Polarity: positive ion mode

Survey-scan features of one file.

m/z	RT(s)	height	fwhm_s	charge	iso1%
143.962	4	2.1e1	5	-	-
112.962	5	1.3e1	7	-	-
158.005	5	1.0e1	4	-	-
135.943	6	1.3e1	5	-	-
236.944	6	1.3e1	3	-	-
107.952	7	9.1e0	5	-	-
258.897	7	9.1e0	7	-	-
262.863	8	7.1e0	7	-	-
135.947	9	1.4e1	4	-	-
156.974	9	7.1e0	7	-	-
155.011	9	1.2e1	5	-	-
112.958	10	1.2e1	3	-	-
159.973	10	1.0e1	7	-	-
130.967	11	3.4e1	5	-	-
118.947	11	1.0e1	3	-	-
111.026	11	7.1e0	5	-	-
142.960	12	1.3e1	5	-	-
258.886	12	1.1e1	5	-	-
143.961	15	1.7e1	5	-	-
142.963	15	1.3e1	5	-	-
130.969	17	3.2e1	8	-	-
112.958	17	1.2e1	10	-	-
145.932	17	3.0e1	5	-	-
142.968	18	1.3e1	6	-	-
128.956	19	3.4e1	6	-	-
117.940	19	2.3e1	2	-	-
128.953	20	3.3e1	16	-	-
135.946	21	1.6e1	30	-	-
241.885	21	9.1e0	5	-	-
184.979	22	9.1e0	6	-	-
155.006	23	1.3e1	8	-	-
262.866	23	9.1e0	4	-	-
143.960	23	2.2e1	4	-	-
114.976	23	1.1e1	5	-	-
107.953	26	1.2e1	8	-	-
159.974	26	8.1e0	5	-	-
143.961	27	2.4e1	3	-	-
139.964	27	1.5e1	3	-	-
142.964	28	1.3e1	6	-	-
117.937	29	2.6e1	14	-	-
107.957	29	8.1e0	4	-	-
159.970	30	9.1e0	5	-	-
158.004	30	7.1e0	5	-	-
111.970	31	7.1e0	4	-	-
102.092	32	2.1e1	15	-	-
100.938	32	9.1e0	5	-	-
185.990	32	9.1e0	4	-	-
130.970	33	3.6e1	13	-	-
107.950	34	7.1e0	5	-	-
155.002	34	2.1e1	8	-	-
142.966	34	1.0e1	5	-	-
114.968	36	1.2e1	6	-	-
145.932	40	2.7e1	6	-	-
129.143	40	1.3e1	5	-	-
146.168	41	5.8e1	4	-	-
107.956	41	9.1e0	6	-	-
153.949	42	1.6e1	3	-	-
186.958	42	1.4e1	7	-	-
149.956	42	4.6e1	4	-	-
476.784	42	2.9e1	3	-	-
100.027	43	5.8e1	4	-	-
383.935	43	5.8e1	4	-	-
673.838	43	5.5e1	3	-	-
702.796	43	5.0e1	3	-	-
232.927	43	4.9e1	3	-	-
446.832	43	3.7e1	3	-	-
133.002	43	2.6e1	3	-	-
610.891	43	2.2e1	2	-	-
497.919	43	1.2e1	3	-	-
701.801	43	4.9e1	3	-	-
170.070	43	4.8e1	4	-	-
143.959	43	2.9e1	12	-	-
244.022	43	2.7e1	4	-	-
127.025	43	2.4e1	4	-	-
400.827	43	2.3e1	3	-	-
153.036	43	2.0e1	2	-	-
481.862	43	1.8e1	4	-	-
156.013	43	1.5e1	3	-	-
105.963	44	2.1e1	3	-	-
115.988	44	3.1e1	4	-	-
151.953	44	2.5e1	4	-	-
244.949	44	1.8e1	4	-	-
305.138	50	5.7e1	4	-	-
120.066	51	4.6e1	3	-	-
177.062	52	5.3e1	4	-	-
203.056	52	4.4e1	4	-	-
118.089	52	4.0e1	3	-	-
159.055	53	4.6e1	3	-	-
127.043	53	3.1e1	3	-	-
513.124	54	2.7e1	2	-	-
115.043	56	2.7e1	4	-	-
134.049	56	5.5e1	5	-	-
545.134	56	5.4e1	4	-	-
217.127	56	4.6e1	2	-	-
247.043	56	4.4e1	3	-	-
152.059	56	4.4e1	2	-	-
264.028	56	4.2e1	6	-	-
645.166	56	4.0e1	3	-	-
175.111	56	3.4e1	4	-	-
448.181	56	3.3e1	3	-	-
396.043	57	5.7e1	4	-	-
797.134	57	5.5e1	4	-	-
837.153	57	5.2e1	3	-	-
1201.262	57	4.7e1	4	-	-
275.997	57	4.2e1	3	-	-
836.138	57	4.2e1	4	-	-
776.123	57	3.3e1	4	-	-
552.086	57	1.7e1	4	-	-
265.019	57	5.7e1	5	-	-
1239.204	57	2.5e1	4	-	-
519.008	58	4.1e1	5	-	-
861.113	58	3.3e1	3	-	-
897.092	58	3.0e1	5	-	-
531.071	58	2.7e1	3	-	-
461.212	58	2.5e1	3	-	-
102.051	58	1.6e1	6	-	-
455.011	58	4.0e1	5	-	-
501.038	58	3.5e1	5	-	-
553.068	58	3.3e1	4	-	-
499.126	58	2.0e1	3	-	-
174.895	59	4.2e1	6	-	-
184.074	59	1.6e1	9	-	-
212.847	59	4.4e1	5	-	-
229.160	59	2.5e1	4	-	-
230.991	60	1.8e1	6	-	-
314.980	60	1.4e1	3	-	-
105.112	61	1.6e1	5	-	-
448.170	61	1.0e1	2	-	-
788.884	61	1.0e1	2	-	-
667.888	62	8.6e0	5	-	-
495.022	62	2.9e1	9	-	-
361.949	62	1.1e1	5	-	-
247.046	63	2.7e1	4	-	-
433.023	63	1.7e1	5	-	-
497.022	63	1.1e1	5	-	-
365.116	64	5.4e1	3	1	26
116.075	64	1.7e1	5	-	-
227.025	65	1.6e1	3	-	-
143.037	65	1.4e1	7	-	-
104.072	65	7.3e0	4	-	-
210.948	66	1.7e1	5	-	-
113.967	67	2.6e1	15	-	-
147.081	67	2.2e1	3	-	-
130.974	67	1.1e1	5	-	-
141.014	68	8.1e0	5	-	-
169.015	68	3.2e1	4	-	-
433.025	68	7.1e0	6	-	-
241.930	69	9.6e0	6	-	-
157.016	70	2.0e1	8	-	-
102.090	70	1.7e1	7	-	-
332.974	70	8.1e0	6	-	-
138.059	72	1.6e1	6	-	-
264.026	72	1.2e1	5	-	-
115.042	72	1.2e1	9	-	-
154.998	72	8.1e0	2	-	-
276.125	73	4.6e1	5	-	-
158.968	73	1.8e1	7	-	-
202.958	73	8.1e0	6	-	-
219.028	74	1.2e1	4	-	-
382.085	75	4.2e1	4	-	-
247.041	75	1.7e1	5	-	-
102.054	75	8.1e0	3	-	-
275.991	75	1.7e1	5	-	-
127.039	77	1.7e1	12	-	-
277.109	77	4.6e1	4	-	-
174.078	78	1.0e1	3	-	-
152.059	78	4.4e1	5	-	-
136.062	79	5.3e1	4	-	-
356.166	79	3.2e1	3	-	-
242.563	79	2.2e1	3	-	-
143.040	79	1.6e1	7	-	-
439.019	79	1.1e1	4	-	-
111.037	79	7.1e0	3	-	-
308.092	80	3.9e1	3	-	-
124.042	80	3.0e1	3	-	-
101.026	80	2.2e1	4	-	-
157.017	80	2.0e1	5	-	-
189.037	80	2.0e1	5	-	-
115.040	80	2.0e1	4	-	-
116.076	80	1.7e1	4	-	-
128.960	80	1.8e1	4	-	-
113.965	81	2.8e1	3	-	-
102.058	81	8.1e0	5	-	-
104.110	83	4.5e1	6	-	-
307.045	83	2.6e1	4	-	-
158.965	83	2.4e1	11	-	-
169.014	83	1.9e1	4	-	-
130.968	83	1.5e1	6	-	-
102.093	83	1.6e1	6	-	-
433.989	83	1.1e1	4	-	-
128.954	84	2.0e1	8	-	-
134.042	84	1.4e1	5	-	-
269.970	84	1.7e1	6	-	-
258.099	84	7.1e0	4	-	-
435.961	85	2.0e1	6	-	-
283.958	85	1.1e1	3	-	-
104.054	86	3.9e1	5	-	-
130.048	86	2.0e1	10	-	-
151.072	86	1.8e1	4	-	-
263.024	86	1.6e1	5	-	-
